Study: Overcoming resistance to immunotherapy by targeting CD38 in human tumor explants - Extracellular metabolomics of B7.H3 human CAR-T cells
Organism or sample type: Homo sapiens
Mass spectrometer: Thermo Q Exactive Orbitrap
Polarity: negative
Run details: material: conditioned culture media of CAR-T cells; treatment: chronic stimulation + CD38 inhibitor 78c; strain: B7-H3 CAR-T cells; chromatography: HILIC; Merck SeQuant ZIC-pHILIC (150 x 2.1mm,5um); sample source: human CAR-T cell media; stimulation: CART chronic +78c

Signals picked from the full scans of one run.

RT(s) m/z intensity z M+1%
430 152.023 4.5e5 - -
430 390.981 3.5e5 - -
430 117.068 2.8e5 - -
430 80.012 2.8e5 - -
430 186.040 2.3e5 - -
430 343.053 2.3e5 - -
430 214.021 2.2e5 - -
430 318.063 2.0e5 - -
430 213.000 1.7e5 - -
430 251.003 1.7e5 - -
430 125.900 1.6e5 - -
431 186.077 3.3e5 - -
431 266.029 2.4e5 - -
431 450.947 2.4e5 - -
431 151.032 2.2e5 - -
431 221.066 1.5e5 - -
432 181.025 1.1e6 - -
432 371.974 6.5e5 - -
432 293.996 4.6e5 - -
432 173.056 3.7e5 - -
432 208.059 3.0e5 - -
432 173.957 2.5e5 - -
432 311.040 2.3e5 - -
432 256.236 2.1e5 - -
433 113.996 5.7e5 - -
434 283.264 2.0e5 - -
435 263.040 3.1e5 - -
435 162.960 2.6e5 - -
437 100.040 4.3e5 - -
437 187.097 3.5e5 - -
437 145.050 2.0e5 - -
437 125.900 1.5e5 - -
437 320.895 1.5e5 - -
438 190.035 6.9e5 - -
438 114.051 2.2e5 - -
438 292.891 1.5e5 - -
439 273.072 7.8e5 1 14
439 152.995 4.6e5 - -
439 439.089 4.0e5 1 20
439 227.067 2.6e5 - -
439 274.056 2.4e5 - -
439 118.051 2.3e5 - -
439 284.041 2.1e5 - -
439 132.868 1.8e5 - -
440 361.077 2.8e5 - -
440 298.913 2.5e5 - -
440 203.056 2.3e5 - -
441 117.036 6.2e5 - -
441 114.052 3.9e5 - -
441 251.101 2.8e5 - -
441 115.053 1.9e5 - -
441 125.900 1.6e5 - -
441 391.088 1.5e5 - -
442 201.004 2.1e5 - -
442 139.999 1.8e5 - -
444 156.077 3.2e5 - -
444 290.087 2.2e5 - -
444 257.924 1.7e5 - -
445 231.050 1.2e6 - -
445 303.035 5.7e5 1 12
445 228.051 4.6e5 - -
445 213.051 2.6e5 - -
445 122.967 1.9e5 - -
445 182.045 1.8e5 - -
447 153.067 7.3e5 1 9
447 183.077 5.5e5 - -
447 359.062 3.3e5 - -
448 275.088 3.3e5 - -
449 245.077 1.6e6 1 11
449 265.056 4.5e5 - -
449 287.040 4.3e5 - -
449 249.061 3.4e5 - -
449 187.108 2.5e5 - -
449 340.052 2.0e5 - -
450 215.019 1.5e6 1 9
450 275.040 1.2e6 1 12
450 169.014 3.5e5 - -
450 276.931 2.2e5 - -
450 520.989 1.9e5 - -
450 159.029 1.8e5 - -
452 260.053 4.2e5 - -
452 218.022 3.3e5 - -
452 308.012 1.9e5 - -
453 421.115 7.4e5 1 22
453 364.039 5.1e5 - -
453 185.056 4.5e5 - -
453 180.060 4.3e5 - -
453 531.115 3.8e5 1 24
453 255.034 3.7e5 - -
453 199.024 3.1e5 - -
453 332.135 2.7e5 - -
453 352.088 2.5e5 - -
453 420.119 2.2e5 - -
453 180.077 1.9e5 - -
453 197.957 1.8e5 - -
453 372.093 1.6e5 - -
453 453.088 1.6e5 - -
453 287.553 1.6e5 - -
454 277.056 9.3e5 1 12
454 259.045 9.2e5 - -
454 252.087 4.4e5 1 25
454 393.149 4.3e5 - -
454 405.104 4.2e5 1 22
454 242.040 4.2e5 - -
454 595.097 3.7e5 1 27
454 290.007 3.2e5 - -
454 391.154 2.6e5 - -
454 361.140 2.4e5 - -
454 351.074 2.1e5 - -
454 586.178 1.9e5 - -
454 421.078 1.9e5 - -
454 391.000 1.9e5 - -
454 182.093 1.7e5 - -
454 364.059 1.7e5 - -
454 629.036 1.6e5 - -
454 183.029 1.6e5 - -
454 176.020 1.6e5 - -
454 279.098 1.4e5 - -
455 163.040 6.5e5 - -
455 442.016 5.4e5 - -
455 399.096 5.3e5 - -
455 333.012 4.6e5 - -
455 119.050 3.9e5 - -
455 189.090 3.0e5 - -
455 242.961 2.4e5 - -
455 181.063 2.3e5 - -
455 139.051 2.1e5 - -
455 189.076 2.1e5 - -
455 212.075 2.0e5 - -
455 120.066 1.9e5 - -
455 461.074 1.6e5 - -
455 155.035 1.6e5 - -
455 140.071 1.5e5 - -
455 258.061 1.5e5 - -
456 168.077 8.7e5 - -
456 264.077 4.4e5 - -
456 287.051 3.9e5 - -
456 261.072 1.6e5 - -
457 495.137 4.0e5 1 25
457 216.087 3.6e5 - -
457 303.984 2.8e5 - -
457 152.035 2.5e5 - -
457 301.067 2.5e5 - -
457 217.082 1.7e5 - -
459 219.031 1.6e6 1 7
459 375.074 1.4e6 1 13
459 304.980 1.1e6 - -
459 364.947 4.2e5 1 18
459 374.078 3.3e5 - -
459 302.051 2.8e5 - -
459 287.969 2.7e5 - -
459 406.062 2.6e5 - -
459 247.045 2.2e5 - -
459 291.072 1.9e5 - -
459 305.032 1.8e5 - -
459 288.967 1.8e5 - -
459 476.104 1.7e5 - -
460 285.973 5.3e5 - -
460 207.996 4.7e5 - -
460 233.047 4.2e5 - -
460 170.046 4.2e5 - -
460 149.045 4.0e5 - -
460 218.035 3.2e5 - -
460 245.030 2.8e5 - -
460 388.001 2.6e5 - -
460 203.037 1.6e5 - -
461 154.947 7.8e5 - -
461 393.091 4.2e5 - -
461 212.023 2.2e5 - -
461 178.051 1.8e5 - -
461 345.083 1.7e5 - -
461 177.040 1.7e5 - -
461 533.161 1.5e5 - -
462 258.920 4.9e5 - -
462 278.068 2.2e5 - -
463 304.048 4.3e5 - -
464 405.078 3.6e5 - -
464 224.002 2.3e5 - -
464 293.013 1.7e5 - -
466 135.045 6.8e5 - -
466 294.009 4.0e5 - -
466 196.061 1.5e5 - -
467 364.001 1.4e6 1 14
467 272.882 5.6e5 - -
467 441.978 3.6e5 1 20
467 336.898 2.9e5 - -
468 300.039 8.9e5 1 9
468 382.062 8.8e5 - -
468 142.014 8.8e5 - -
468 137.940 5.6e5 - -
468 371.986 5.3e5 1 15
468 235.045 4.6e5 - -
468 364.052 4.5e5 - -
468 189.004 3.4e5 - -
468 195.905 3.0e5 - -
468 387.056 2.3e5 - -
468 283.068 1.9e5 - -
468 96.985 1.8e5 - -
468 370.990 1.8e5 - -
468 476.869 1.5e5 3 66
469 381.078 1.4e6 1 13
469 233.030 1.2e6 - -
469 170.996 1.2e6 - -
469 231.062 5.8e5 - -
469 322.077 2.3e5 - -
469 200.104 1.8e5 - -
469 191.989 1.6e5 - -
469 360.130 1.4e5 - -
470 209.030 2.4e5 - -
471 439.089 4.3e5 - -
471 438.984 4.1e5 - -
471 487.002 2.3e5 - -
471 330.046 2.2e5 - -
471 222.098 1.7e5 - -
472 187.024 1.4e6 1 7
472 213.051 1.3e6 1 9
472 135.945 1.3e6 - -
472 292.072 1.1e6 - -
472 317.051 5.1e5 - -
472 573.075 4.0e5 1 22
472 261.108 3.3e5 - -
472 227.078 3.1e5 - -
472 234.061 2.9e5 - -
472 616.087 2.7e5 - -
472 183.041 2.6e5 - -
472 572.078 2.2e5 - -
472 377.072 1.8e5 - -
474 191.039 1.5e6 1 22
474 468.103 7.8e5 - -
474 229.035 3.3e5 - -
474 257.030 3.1e5 - -
474 337.094 2.5e5 - -
474 408.028 2.4e5 - -
474 127.040 1.7e5 - -
474 427.035 1.6e5 - -
476 449.110 1.3e6 1 10
476 360.011 1.1e6 - -
476 409.025 9.2e5 1 16
476 548.059 7.1e5 - -
476 172.025 5.1e5 - -
476 421.079 4.5e5 - -
476 448.113 3.1e5 - -
476 218.030 3.1e5 - -
476 397.115 2.2e5 - -
476 417.011 1.8e5 - -
476 412.055 1.7e5 - -
476 334.094 1.6e5 - -
476 597.074 1.5e5 - -
476 204.051 1.5e5 - -
476 159.066 1.5e5 - -
477 403.060 1.3e6 1 15
477 323.062 1.1e6 1 19
477 95.980 1.1e6 - -
477 272.088 1.0e6 - -
477 470.082 9.9e5 - -
477 153.016 8.2e5 - -
477 278.981 7.6e5 - -
477 394.079 5.7e5 1 17
477 116.928 5.1e5 - -
477 380.072 4.4e5 - -
477 284.031 4.1e5 - -
477 162.040 3.8e5 - -
477 163.112 3.6e5 - -
477 320.079 3.2e5 - -
477 382.955 2.7e5 - -
477 496.054 2.6e5 - -
477 305.000 2.6e5 - -
477 395.099 2.4e5 - -
477 465.105 2.4e5 - -
477 511.110 2.4e5 - -
477 289.960 2.1e5 - -
477 411.094 1.9e5 - -
477 285.033 1.8e5 - -
477 365.072 1.7e5 - -
477 265.018 1.7e5 - -
477 212.017 1.6e5 - -
477 417.187 1.5e5 - -
477 482.132 1.5e5 - -
478 549.055 1.4e6 - -
478 277.073 9.1e5 - -
478 85.029 6.8e5 - -
478 364.069 3.9e5 - -
478 262.056 3.9e5 - -
478 277.085 3.3e5 - -
478 245.999 2.2e5 - -
478 462.095 2.0e5 - -
478 276.077 1.7e5 - -
478 162.056 1.5e5 - -
479 215.032 1.5e6 1 8
479 377.088 1.1e6 - -
479 397.079 8.9e5 1 21
479 293.051 8.2e5 - -
479 103.999 6.5e5 - -
479 547.167 4.9e5 - -
479 187.041 4.5e5 - -
479 396.095 3.7e5 - -
479 359.119 2.4e5 - -
479 284.039 2.1e5 - -
479 659.130 2.0e5 - -
479 406.079 2.0e5 - -
479 291.035 1.7e5 - -
479 326.982 1.5e5 - -
479 546.171 1.5e5 - -
479 392.080 1.5e5 - -
479 157.050 1.5e5 - -
479 139.007 1.4e5 - -
481 205.052 9.6e5 - -
481 378.072 8.6e5 - -
481 463.092 8.2e5 1 13
481 131.035 6.9e5 - -
481 511.127 6.8e5 - -
481 348.074 6.4e5 - -
481 349.058 4.8e5 - -
481 427.052 4.5e5 - -
481 553.160 3.4e5 - -
481 510.130 2.9e5 - -
481 288.052 2.8e5 - -
481 350.089 2.7e5 - -
481 351.057 2.6e5 - -
481 481.099 2.5e5 - -
481 91.778 2.5e5 - -
481 426.056 2.5e5 - -
481 393.083 2.4e5 - -
481 422.111 2.0e5 - -
481 287.001 1.6e5 - -
481 205.035 1.5e5 - -
481 186.045 1.4e5 - -
482 327.046 1.5e6 1 16
482 445.082 1.1e6 1 19
482 201.040 8.6e5 - -
482 359.042 5.5e5 - -
482 492.103 5.4e5 - -
482 255.062 4.5e5 - -
482 141.019 4.0e5 - -
482 219.175 3.9e5 - -
482 144.030 3.6e5 - -
482 315.093 3.5e5 - -
482 550.057 3.2e5 - -
482 242.051 3.0e5 - -
482 580.130 2.6e5 - -
482 321.063 2.1e5 - -
482 395.063 2.1e5 - -
482 139.015 2.1e5 - -
482 405.083 2.0e5 - -
482 347.078 2.0e5 - -
482 737.107 1.9e5 - -
482 87.045 1.9e5 - -
482 401.056 1.8e5 - -
482 353.156 1.6e5 - -
482 159.030 1.6e5 - -
482 232.046 1.5e5 - -
483 352.105 1.1e6 1 18
483 151.996 9.7e5 - -
483 367.069 8.0e5 - -
483 153.067 7.2e5 - -
483 367.124 5.4e5 - -
483 121.029 5.1e5 - -
483 123.056 5.0e5 - -
483 349.094 3.5e5 - -
483 351.109 3.1e5 - -
483 444.086 3.0e5 - -
483 393.102 3.0e5 - -
483 97.029 3.0e5 - -
483 389.072 2.9e5 - -
483 164.056 2.5e5 - -
483 450.105 2.4e5 - -
483 204.056 2.4e5 - -
483 148.991 2.4e5 - -
483 308.098 2.1e5 - -
483 206.030 1.8e5 - -
483 358.046 1.6e5 - -
483 295.079 1.5e5 - -
484 145.014 7.4e5 - -
484 308.079 1.9e5 - -
484 139.975 1.9e5 - -
484 88.988 1.8e5 - -
484 167.970 1.8e5 - -
485 125.024 8.2e5 - -
485 243.050 6.6e5 - -
485 360.062 5.3e5 - -
485 190.072 4.4e5 - -
485 319.067 2.9e5 - -
485 505.029 2.6e5 - -
485 171.041 2.1e5 - -
485 171.001 1.9e5 - -
485 127.000 1.9e5 - -
485 144.975 1.6e5 - -
486 331.047 1.2e6 1 15
486 478.136 7.3e5 1 23
486 96.977 7.3e5 - -
486 172.001 6.5e5 - -
486 247.093 4.0e5 - -
486 132.030 2.0e5 - -
486 477.140 1.7e5 - -
486 335.078 1.5e5 - -
488 102.056 8.3e5 - -
488 200.067 3.2e5 - -
488 307.083 3.0e5 - -
488 539.122 3.0e5 - -
488 204.998 2.5e5 - -
